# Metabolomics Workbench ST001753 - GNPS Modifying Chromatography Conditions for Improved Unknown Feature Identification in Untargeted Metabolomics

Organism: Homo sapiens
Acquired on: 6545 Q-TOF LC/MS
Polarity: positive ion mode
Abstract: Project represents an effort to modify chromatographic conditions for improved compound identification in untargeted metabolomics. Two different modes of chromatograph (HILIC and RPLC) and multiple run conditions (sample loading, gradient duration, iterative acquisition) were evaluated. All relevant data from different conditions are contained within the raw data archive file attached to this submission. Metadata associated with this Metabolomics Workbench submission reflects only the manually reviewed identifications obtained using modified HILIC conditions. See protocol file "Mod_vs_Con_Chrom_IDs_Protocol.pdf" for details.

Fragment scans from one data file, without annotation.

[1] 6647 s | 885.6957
  "46.0661","10"
  "226.9493","7"
  "277.2176","12"
  "371.3549","6"
  "575.5005","100"
  "586.4750","6"
  "613.9147","7"
  "615.4939","6"
  "818.5761","6"
  "885.6921","99"

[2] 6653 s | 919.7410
  "60.0550","8"
  "60.0784","7"
  "71.0851","12"
  "100.1110","10"
  "492.3708","9"
  "613.4816","7"
  "691.5479","7"
  "867.5608","7"
  "868.5247","10"
  "919.7304","100"

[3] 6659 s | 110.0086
  "55.0174","100"
  "68.9823","80"
  "81.9362","85"
  "81.9630","7"
  "81.9882","3"
  "82.0420","41"
  "92.0480","58"
  "95.0359","68"

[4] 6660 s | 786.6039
  "158.9645","3"
  "184.0731","100"
  "226.9480","8"
  "258.0313","2"
  "455.3035","2"
  "504.4039","2"
  "506.5000","4"
  "612.7524","6"
  "768.3683","4"
  "786.5991","60"

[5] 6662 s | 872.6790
  "46.0652","20"
  "47.0684","10"
  "361.2744","4"
  "377.3447","4"
  "597.4662","4"
  "797.6673","4"
  "799.3923","5"
  "804.5507","15"
  "834.5641","4"
  "872.6837","100"

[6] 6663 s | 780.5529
  "93.0710","8"
  "118.1209","10"
  "184.0698","7"
  "481.4260","17"
  "507.4349","10"
  "535.4638","9"
  "563.4905","11"
  "597.4848","10"
  "721.4740","9"
  "780.5473","100"

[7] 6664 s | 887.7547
  "117.0906","4"
  "277.2135","4"
  "575.5023","65"
  "576.5057","100"
  "577.5134","10"
  "613.4774","4"
  "614.4769","4"
  "627.5324","8"
  "870.7241","10"
  "871.7189","5"

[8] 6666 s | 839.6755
  "86.9543","21"
  "128.1060","100"
  "278.8882","51"
  "431.9174","21"
  "498.9029","44"
  "624.5173","21"
  "677.4340","26"
  "703.0374","23"
  "704.7782","22"
  "839.6779","84"

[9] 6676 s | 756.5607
  "46.0665","95"
  "90.9775","45"
  "121.0483","49"
  "184.0742","48"
  "215.1795","50"
  "226.9488","100"
  "552.7581","40"
  "588.6631","64"
  "688.9441","67"
  "696.5712","51"

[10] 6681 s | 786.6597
  "85.0999","2"
  "104.1070","5"
  "123.1148","4"
  "184.0725","55"
  "237.0747","2"
  "378.9112","2"
  "408.8737","3"
  "504.4056","2"
  "720.9908","3"
  "786.6636","100"

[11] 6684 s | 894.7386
  "119.0869","28"
  "132.0866","18"
  "133.0959","18"
  "467.3184","20"
  "573.4730","20"
  "574.4813","30"
  "575.4888","24"
  "795.0174","12"
  "877.7153","17"
  "894.7280","100"

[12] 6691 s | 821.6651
  "46.0657","100"
  "47.0683","3"
  "153.0880","3"
  "184.0705","3"
  "299.1964","3"
  "455.3141","5"
  "558.8453","3"
  "566.4093","3"
  "754.3028","3"
  "821.6617","49"

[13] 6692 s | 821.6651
  "45.0453","5"
  "46.0656","100"
  "47.0681","6"
  "86.0948","4"
  "159.1147","3"
  "453.2449","4"
  "548.8369","2"
  "693.5633","3"
  "754.5332","5"
  "821.6584","48"

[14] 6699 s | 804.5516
  "71.0836","15"
  "74.0954","14"
  "218.1588","20"
  "448.9290","12"
  "465.2483","11"
  "600.1703","11"
  "600.9361","18"
  "621.4776","16"
  "745.4766","53"
  "804.5475","100"

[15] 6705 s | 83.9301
  "41.0395","100"
  "51.9397","32"
  "54.9377","42"
  "55.0535","43"

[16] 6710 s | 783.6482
  "86.0966","11"
  "184.0727","100"
  "186.0795","13"
  "495.4164","13"
  "503.1950","10"
  "510.4591","9"
  "578.5211","18"
  "579.7747","20"
  "724.4826","8"
  "725.5193","17"

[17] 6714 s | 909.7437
  "60.0820","8"
  "89.0597","3"
  "93.0682","7"
  "283.0186","6"
  "286.9879","7"
  "444.8781","5"
  "627.4811","8"
  "653.5004","5"
  "714.7598","6"
  "909.7372","100"

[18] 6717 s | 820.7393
  "46.0657","100"
  "472.7971","9"
  "521.4451","17"
  "522.4634","11"
  "523.4503","8"
  "548.4752","12"
  "549.4778","21"
  "803.6537","7"
  "803.6917","7"
  "820.7427","28"

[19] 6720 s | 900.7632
  "46.0661","41"
  "74.0963","25"
  "100.1128","100"
  "101.1157","14"
  "617.5075","11"
  "662.7123","13"
  "688.6325","11"
  "717.6024","12"
  "748.6603","12"
  "832.5706","20"

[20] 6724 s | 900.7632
  "100.1118","100"
  "133.0906","4"
  "237.2151","7"
  "617.5051","9"
  "618.5089","15"
  "718.6332","9"
  "812.9629","6"
  "832.5782","4"
  "833.5777","11"
  "833.6436","6"

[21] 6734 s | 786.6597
  "64.9775","4"
  "100.1111","9"
  "184.0725","27"
  "300.9410","2"
  "310.9171","2"
  "436.9368","3"
  "550.8348","3"
  "699.5830","2"
  "701.0380","4"
  "786.6625","100"

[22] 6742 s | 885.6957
  "75.0449","10"
  "81.0708","7"
  "117.0495","4"
  "123.1136","6"
  "261.2191","3"
  "283.0200","6"
  "575.5022","8"
  "577.5132","7"
  "600.4925","3"
  "885.6924","100"

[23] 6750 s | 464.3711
  "45.0338","8"
  "46.0660","100"
  "57.0718","13"
  "99.1139","5"
  "311.8470","5"
  "323.8443","6"
  "337.8371","6"
  "368.7969","6"
  "387.8470","7"
  "413.8433","11"

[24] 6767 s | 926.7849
  "76.0766","27"
  "100.1136","41"
  "102.1121","33"
  "323.0025","43"
  "540.3708","24"
  "575.5040","92"
  "595.4679","35"
  "621.4853","32"
  "877.7269","45"
  "926.7767","100"

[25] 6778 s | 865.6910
  "128.1055","70"
  "174.0742","81"
  "431.9156","34"
  "523.4788","32"
  "575.4918","60"
  "593.5216","32"
  "729.9708","37"
  "797.6395","100"
  "798.6752","53"
  "808.4792","35"

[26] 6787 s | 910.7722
  "60.0553","100"
  "158.9594","38"
  "283.0118","41"
  "302.1060","70"
  "319.2204","53"
  "594.8898","38"
  "611.4845","37"
  "638.8488","22"
  "825.6740","23"
  "893.7192","51"

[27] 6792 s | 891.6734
  "137.0955","5"
  "337.1916","6"
  "339.2713","9"
  "547.4117","5"
  "547.4703","22"
  "595.4709","8"
  "599.5123","6"
  "647.5081","10"
  "823.6758","100"
  "824.6843","16"

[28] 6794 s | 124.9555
  "45.0209","33"
  "50.9529","43"
  "64.9784","33"
  "70.0630","16"
  "77.0402","48"
  "83.0607","100"
  "83.1067","7"
  "84.9381","73"
  "95.0573","35"
  "96.0644","20"

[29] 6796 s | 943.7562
  "81.0692","40"
  "140.0662","45"
  "193.1869","48"
  "205.1510","39"
  "226.9497","53"
  "335.0998","39"
  "337.2696","36"
  "343.2609","43"
  "598.5015","48"
  "943.7452","100"

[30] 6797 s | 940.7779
  "46.0661","100"
  "100.1108","20"
  "140.0666","58"
  "668.8157","25"
  "736.7455","21"
  "855.4487","27"
  "873.6925","53"
  "908.7673","20"
  "931.5318","35"
  "940.7836","51"

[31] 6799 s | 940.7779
  "46.0657","100"
  "86.0949","9"
  "90.0900","15"
  "140.0682","8"
  "226.9542","8"
  "362.9257","9"
  "525.9602","8"
  "873.7062","10"
  "878.8104","8"
  "908.7655","8"

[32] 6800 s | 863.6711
  "85.1034","8"
  "109.0996","8"
  "184.0728","9"
  "384.0049","6"
  "553.4625","5"
  "564.5045","5"
  "575.4916","8"
  "576.5048","19"
  "795.6064","4"
  "863.6837","100"

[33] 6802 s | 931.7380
  "119.0860","8"
  "130.1600","3"
  "449.2383","5"
  "453.3661","4"
  "575.4918","3"
  "783.5686","3"
  "825.8145","6"
  "864.7061","5"
  "928.7937","5"
  "931.7375","100"

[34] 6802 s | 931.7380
  "130.1577","10"
  "221.2179","6"
  "226.9531","9"
  "307.2051","3"
  "654.2576","5"
  "675.4918","4"
  "770.8273","4"
  "814.7885","4"
  "930.2071","3"
  "931.7340","100"

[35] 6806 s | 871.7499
  "46.0655","100"
  "91.0525","21"
  "150.1376","22"
  "311.2552","36"
  "575.4929","86"
  "576.4986","40"
  "772.5214","22"
  "804.5449","31"
  "804.5799","23"
  "823.6362","26"

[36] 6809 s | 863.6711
  "80.9453","21"
  "84.0486","22"
  "226.9488","58"
  "243.1973","46"
  "314.2722","21"
  "560.4738","28"
  "575.5022","25"
  "576.5045","100"
  "607.4310","22"
  "618.3941","40"

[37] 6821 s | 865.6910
  "149.1366","45"
  "156.9846","55"
  "213.1817","100"
  "267.9213","100"
  "304.9096","61"
  "455.3156","71"
  "630.8989","46"
  "738.4915","50"
  "772.4036","83"
  "774.5392","63"

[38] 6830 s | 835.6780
  "46.0649","11"
  "352.8938","6"
  "556.4393","2"
  "579.4370","3"
  "581.4312","4"
  "595.4580","2"
  "597.4904","4"
  "621.4829","3"
  "744.2578","3"
  "835.6757","100"

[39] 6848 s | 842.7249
  "64.9760","63"
  "81.0699","78"
  "276.1997","72"
  "339.2854","100"
  "516.4955","54"
  "570.9308","98"
  "575.4964","65"
  "597.4757","70"
  "612.8592","93"
  "810.5269","55"

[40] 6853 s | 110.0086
  "67.0440","63"
  "67.0679","5"
  "67.0909","2"
  "68.9824","100"
  "79.9385","10"
  "82.0417","13"
  "95.0369","37"
  "95.0674","3"

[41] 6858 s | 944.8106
  "83.0839","12"
  "100.1118","100"
  "125.1342","32"
  "564.2839","27"
  "600.4793","17"
  "667.5268","24"
  "671.4966","10"
  "689.5880","39"
  "808.5771","42"
  "876.6840","54"

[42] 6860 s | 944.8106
  "60.0817","28"
  "100.1136","62"
  "226.9485","100"
  "576.5013","64"
  "611.8268","38"
  "624.4879","33"
  "809.5958","41"
  "874.6176","41"
  "928.4561","67"
  "944.8225","41"

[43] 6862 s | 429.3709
  "43.0554","100"
  "85.0999","48"
  "100.0741","39"
  "165.0908","74"
  "191.1034","37"
  "212.1555","33"
  "219.1310","42"
  "233.1519","32"
  "331.2566","34"
  "398.0814","39"

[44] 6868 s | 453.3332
  "187.0351","100"
  "188.0403","5"
  "262.8592","5"
  "317.7963","5"
  "318.7911","30"
  "319.8013","6"
  "363.7849","8"
  "379.7816","5"
  "408.7822","12"
  "453.3331","25"

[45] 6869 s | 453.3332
  "46.0652","5"
  "187.0362","100"
  "273.7917","9"
  "315.8416","4"
  "318.7882","29"
  "363.7879","17"
  "379.7826","5"
  "383.1996","5"
  "408.7847","16"
  "453.3367","25"

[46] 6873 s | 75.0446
  "44.0496","65"
  "45.0551","100"
  "45.0847","4"
  "46.0657","64"
  "47.0491","16"
  "47.0688","32"
  "55.9347","69"
  "55.9648","2"
  "72.9361","7"

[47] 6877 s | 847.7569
  "46.0660","100"
  "496.8990","6"
  "546.4668","7"
  "548.4734","10"
  "549.4745","16"
  "574.4902","7"
  "575.4947","15"
  "576.4975","12"
  "780.5417","11"
  "847.7449","19"

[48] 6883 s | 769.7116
  "495.4353","44"
  "496.4436","92"
  "497.4412","6"
  "498.8923","8"
  "523.4692","33"
  "524.4743","100"
  "525.4721","7"
  "551.5007","14"
  "552.5056","25"
  "769.7102","10"

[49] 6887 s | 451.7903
  "90.9755","43"
  "93.0701","47"
  "95.0835","45"
  "114.0631","55"
  "201.9203","54"
  "314.7975","25"
  "316.8010","100"
  "367.1797","59"
  "406.7855","77"
  "433.2892","26"

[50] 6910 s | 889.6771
  "60.0810","5"
  "61.0415","6"
  "61.0851","5"
  "100.1133","15"
  "576.5028","6"
  "577.5220","5"
  "602.5255","13"
  "604.5306","6"
  "629.5349","5"
  "889.6777","100"

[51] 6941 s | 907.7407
  "46.0645","24"
  "156.9888","18"
  "356.9149","12"
  "622.4829","15"
  "625.5187","20"
  "634.5750","27"
  "702.8726","9"
  "774.9914","29"
  "851.2438","10"
  "907.7343","100"

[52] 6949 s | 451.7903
  "123.0788","47"
  "271.7903","20"
  "316.7985","69"
  "369.8084","19"
  "392.2204","24"
  "406.7879","100"
  "407.7880","17"
  "419.3396","23"
  "434.1513","15"
  "434.3575","44"

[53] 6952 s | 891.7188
  "71.0616","29"
  "81.0703","37"
  "226.9463","100"
  "273.2762","83"
  "437.1786","33"
  "604.5254","36"
  "608.3766","26"
  "754.8179","28"
  "778.0401","26"
  "813.6151","26"

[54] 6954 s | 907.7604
  "40.9622","100"
  "46.0664","53"
  "94.0736","69"
  "158.9616","80"
  "496.8825","25"
  "568.8290","34"
  "598.4883","40"
  "608.4737","59"
  "707.7343","26"
  "830.7076","25"

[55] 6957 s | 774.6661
  "105.0683","3"
  "227.9508","2"
  "376.8770","2"
  "406.2914","3"
  "467.4078","2"
  "518.4207","2"
  "583.5093","2"
  "602.5135","12"
  "604.4793","2"
  "774.6639","100"

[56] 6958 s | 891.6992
  "170.1099","46"
  "203.1803","28"
  "226.9474","100"
  "236.9013","31"
  "414.8716","20"
  "532.9746","24"
  "577.5223","27"
  "687.7682","31"
  "824.6501","30"
  "891.6866","77"

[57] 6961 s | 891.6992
  "64.9773","76"
  "107.0475","76"
  "156.1360","100"
  "331.9086","52"
  "573.4825","35"
  "599.4882","51"
  "619.7449","45"
  "707.5758","38"
  "754.5295","37"
  "842.7397","37"

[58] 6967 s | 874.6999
  "46.0656","100"
  "47.0677","4"
  "60.0809","4"
  "69.0705","3"
  "74.0977","11"
  "220.2092","4"
  "388.8661","3"
  "610.0471","2"
  "806.5648","15"
  "874.6948","98"

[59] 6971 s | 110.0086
  "55.0286","14"
  "66.0203","6"
  "66.0328","5"
  "67.0399","8"
  "68.9825","100"
  "82.0223","30"
  "94.0267","20"

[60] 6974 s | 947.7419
  "46.0645","94"
  "47.0684","88"
  "108.0512","90"
  "121.0511","42"
  "430.9143","71"
  "449.3215","52"
  "457.9099","100"
  "697.5528","47"
  "759.8805","41"
  "931.7407","63"
